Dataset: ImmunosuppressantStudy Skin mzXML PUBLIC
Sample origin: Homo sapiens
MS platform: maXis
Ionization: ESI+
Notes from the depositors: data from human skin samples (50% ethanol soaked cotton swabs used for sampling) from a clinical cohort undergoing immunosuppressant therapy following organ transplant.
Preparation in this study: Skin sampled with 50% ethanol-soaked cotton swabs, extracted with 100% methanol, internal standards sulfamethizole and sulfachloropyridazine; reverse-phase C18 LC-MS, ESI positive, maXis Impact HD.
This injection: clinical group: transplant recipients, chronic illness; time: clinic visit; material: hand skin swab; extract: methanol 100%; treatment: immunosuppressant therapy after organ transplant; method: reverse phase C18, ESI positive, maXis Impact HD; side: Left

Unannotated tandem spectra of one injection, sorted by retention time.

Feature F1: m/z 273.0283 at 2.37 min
'80.0522','0.16'; '84.0784','0.07'; '92.0510','0.48'; '93.0551','0.13'; '108.0444','1.00'; '109.0476','0.23'; '110.0599','0.11'; '156.0102','0.27'; '157.0173','0.10'; '172.9522','0.09'.

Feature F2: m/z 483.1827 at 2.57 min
'181.0474','0.09'; '184.0712','0.15'; '251.1329','0.09'; '281.1385','0.12'; '283.1566','0.11'; '284.1494','0.09'; '351.1371','0.16'; '396.0910','0.09'; '481.2618','0.29'; '483.1814','1.00'.

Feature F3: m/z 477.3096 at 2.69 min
'89.0616','0.84'; '133.0645','0.41'; '133.0878','1.00'; '181.0539','0.52'; '211.0742','0.37'; '235.0854','0.40'; '260.1140','0.42'; '279.1382','0.41'; '337.1765','0.41'; '359.0025','0.35'.

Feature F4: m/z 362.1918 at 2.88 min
'85.0305','0.06'; '97.0302','0.06'; '137.0593','0.13'; '140.0479','0.18'; '167.0673','0.11'; '181.0495','1.00'; '182.0554','0.14'; '183.0566','0.06'; '213.0942','0.06'; '221.0866','0.06'.

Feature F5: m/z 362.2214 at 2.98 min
'89.0645','0.16'; '122.0378','0.12'; '131.0492','0.19'; '137.0604','1.00'; '138.0640','0.15'; '163.0770','0.16'; '177.0904','0.11'; '203.1036','0.14'; '204.0782','0.11'; '232.0745','0.19'.

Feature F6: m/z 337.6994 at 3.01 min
'87.0421','0.55'; '133.0878','0.71'; '139.0519','0.58'; '177.1126','0.39'; '189.0477','0.81'; '207.0521','0.55'; '233.0685','1.00'; '277.0936','0.94'; '299.2737','0.49'; '315.1516','0.60'.

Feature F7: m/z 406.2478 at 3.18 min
'89.0623','1.00'; '133.0852','0.46'; '152.0561','0.23'; '177.0604','0.24'; '178.0581','0.32'; '307.1275','0.31'; '389.1944','0.25'; '391.2089','0.29'; '403.2110','0.30'; '403.7057','0.34'.

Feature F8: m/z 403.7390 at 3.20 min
'89.0602','0.64'; '133.0857','1.00'; '177.1121','0.54'; '207.0529','0.19'; '233.0695','0.38'; '240.1097','0.18'; '251.0810','0.40'; '277.0937','0.44'; '375.1995','0.17'; '381.1927','0.24'.

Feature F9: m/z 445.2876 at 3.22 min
'89.0608','0.88'; '125.0963','0.27'; '131.0738','0.27'; '133.0860','1.00'; '139.0379','0.24'; '174.0700','0.23'; '177.1113','0.51'; '239.1502','0.22'; '251.0802','0.37'; '425.2287','0.29'.

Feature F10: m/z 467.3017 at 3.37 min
'89.0611','0.60'; '102.0674','0.20'; '113.0620','0.18'; '133.0863','1.00'; '177.1132','0.98'; '195.1210','0.22'; '221.1378','0.25'; '262.1282','0.16'; '283.1782','0.20'; '347.1657','0.16'.

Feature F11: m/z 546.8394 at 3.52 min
'89.0609','0.59'; '117.0908','0.18'; '133.0861','1.00'; '175.0962','0.12'; '177.0869','0.15'; '177.1129','0.68'; '239.1517','0.16'; '283.1727','0.20'; '391.1955','0.16'; '545.2045','0.18'.

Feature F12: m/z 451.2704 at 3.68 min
'89.0613','0.10'; '146.0921','0.10'; '251.1192','0.10'; '267.1569','0.11'; '335.1914','0.11'; '365.1900','0.11'; '433.2588','0.10'; '435.2193','0.12'; '449.2519','0.25'; '451.2637','1.00'.

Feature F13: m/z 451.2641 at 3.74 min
'123.0415','0.15'; '151.0361','0.09'; '168.0878','0.10'; '196.0506','0.10'; '335.1830','0.16'; '379.2043','0.09'; '393.2236','0.15'; '435.2267','0.13'; '449.2507','0.23'; '451.2668','1.00'.

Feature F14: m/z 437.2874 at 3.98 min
'121.0665','0.09'; '141.0905','0.11'; '167.1135','0.09'; '173.1148','0.10'; '181.0522','0.15'; '335.1562','0.11'; '419.2733','0.19'; '435.2385','0.38'; '435.2702','0.44'; '437.2844','1.00'.

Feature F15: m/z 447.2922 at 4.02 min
'62.9051','0.06'; '91.0540','0.07'; '95.0494','0.06'; '167.0647','0.07'; '167.1111','0.09'; '177.0182','0.06'; '281.1198','0.07'; '335.1812','0.17'; '376.2635','0.06'; '447.2927','1.00'.

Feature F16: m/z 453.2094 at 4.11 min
'165.0938','0.14'; '170.0483','0.12'; '251.1263','0.29'; '252.1152','0.11'; '263.0776','0.18'; '265.1047','0.12'; '309.1696','0.20'; '335.1825','0.12'; '451.2640','0.64'; '453.2090','1.00'.

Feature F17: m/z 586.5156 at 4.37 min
'89.0601','0.45'; '133.0855','1.00'; '177.1116','0.90'; '188.1035','0.24'; '199.0910','0.19'; '221.1379','0.22'; '283.1780','0.25'; '437.2362','0.23'; '481.2610','0.23'; '569.3124','0.18'.

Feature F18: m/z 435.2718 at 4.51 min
'113.0187','0.05'; '131.0523','0.06'; '173.0818','0.08'; '203.1405','0.07'; '243.1004','0.06'; '245.1333','0.06'; '265.1394','0.06'; '391.2469','0.07'; '433.2542','0.14'; '435.2717','1.00'.

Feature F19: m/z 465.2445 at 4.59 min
'167.1034','0.09'; '169.0940','0.08'; '187.0908','0.08'; '227.1264','0.10'; '235.0946','0.11'; '236.1737','0.09'; '245.1368','0.15'; '249.1079','0.12'; '463.2717','0.12'; '465.2466','1.00'.

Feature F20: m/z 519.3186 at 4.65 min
'121.0998','0.58'; '175.0993','1.00'; '209.1449','0.62'; '213.1113','0.58'; '217.1556','0.60'; '261.1017','0.51'; '402.2824','0.55'; '403.2498','0.75'; '505.4426','0.70'; '517.3060','0.87'.

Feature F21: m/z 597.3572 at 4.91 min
'165.1294','0.11'; '209.1140','0.13'; '249.1078','0.12'; '283.1767','0.17'; '297.1449','0.11'; '353.2314','0.18'; '423.2047','0.13'; '595.3011','0.14'; '595.3436','0.25'; '597.3594','1.00'.

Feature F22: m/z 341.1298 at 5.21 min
'95.0845','0.14'; '136.9264','0.08'; '154.9348','0.07'; '183.1758','0.07'; '190.9523','0.09'; '208.9423','0.05'; '208.9641','0.13'; '240.2323','1.00'; '241.2337','0.19'; '341.1290','0.09'.

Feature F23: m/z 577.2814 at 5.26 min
'125.0951','0.13'; '141.0907','0.12'; '142.9425','0.12'; '245.1356','0.12'; '311.1278','1.00'; '312.1270','0.20'; '315.1304','0.13'; '329.1318','0.13'; '397.2231','0.14'; '575.3173','0.27'.

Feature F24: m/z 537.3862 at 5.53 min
'109.0633','0.09'; '145.1069','0.10'; '165.0974','0.07'; '205.1226','0.08'; '275.1912','0.09'; '280.1878','1.00'; '281.1901','0.12'; '369.2274','0.08'; '405.2232','0.07'; '535.3221','0.11'.

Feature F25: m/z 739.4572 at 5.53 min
'165.0873','0.13'; '227.1280','0.13'; '268.2627','0.14'; '351.2165','0.13'; '354.2370','0.16'; '579.3466','0.15'; '580.3526','0.14'; '737.4398','0.37'; '737.4955','0.17'; '739.4581','1.00'.

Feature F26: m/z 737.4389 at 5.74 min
'95.0864','0.11'; '239.1133','0.12'; '353.2362','0.13'; '437.2237','0.13'; '549.3460','0.17'; '639.3362','0.11'; '735.3486','0.11'; '735.3914','0.15'; '735.4314','0.15'; '737.4396','1.00'.

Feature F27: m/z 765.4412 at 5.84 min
'227.1286','0.09'; '245.1382','0.08'; '399.2401','0.13'; '400.2315','0.07'; '437.2172','0.08'; '443.1945','0.07'; '477.2465','0.08'; '577.3345','0.12'; '763.4291','0.26'; '765.4365','1.00'.

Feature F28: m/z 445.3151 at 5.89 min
'125.0962','0.18'; '142.9393','0.08'; '150.1419','0.09'; '187.0824','0.08'; '189.0885','0.08'; '201.1408','0.08'; '227.1294','0.12'; '271.1525','0.08'; '363.3123','0.09'; '445.3133','1.00'.

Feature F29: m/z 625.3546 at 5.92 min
'125.0973','0.11'; '137.1361','0.07'; '211.0964','0.08'; '227.1250','0.07'; '409.2198','0.11'; '477.9883','0.08'; '540.0063','0.25'; '622.0289','1.00'; '623.0291','0.25'; '625.3550','0.58'.

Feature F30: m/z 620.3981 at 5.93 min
'125.0974','0.52'; '171.1028','0.31'; '227.1276','0.58'; '369.2299','0.29'; '393.9717','0.27'; '455.9894','0.29'; '475.9943','0.43'; '477.9877','1.00'; '540.0043','1.00'; '558.0162','0.38'.
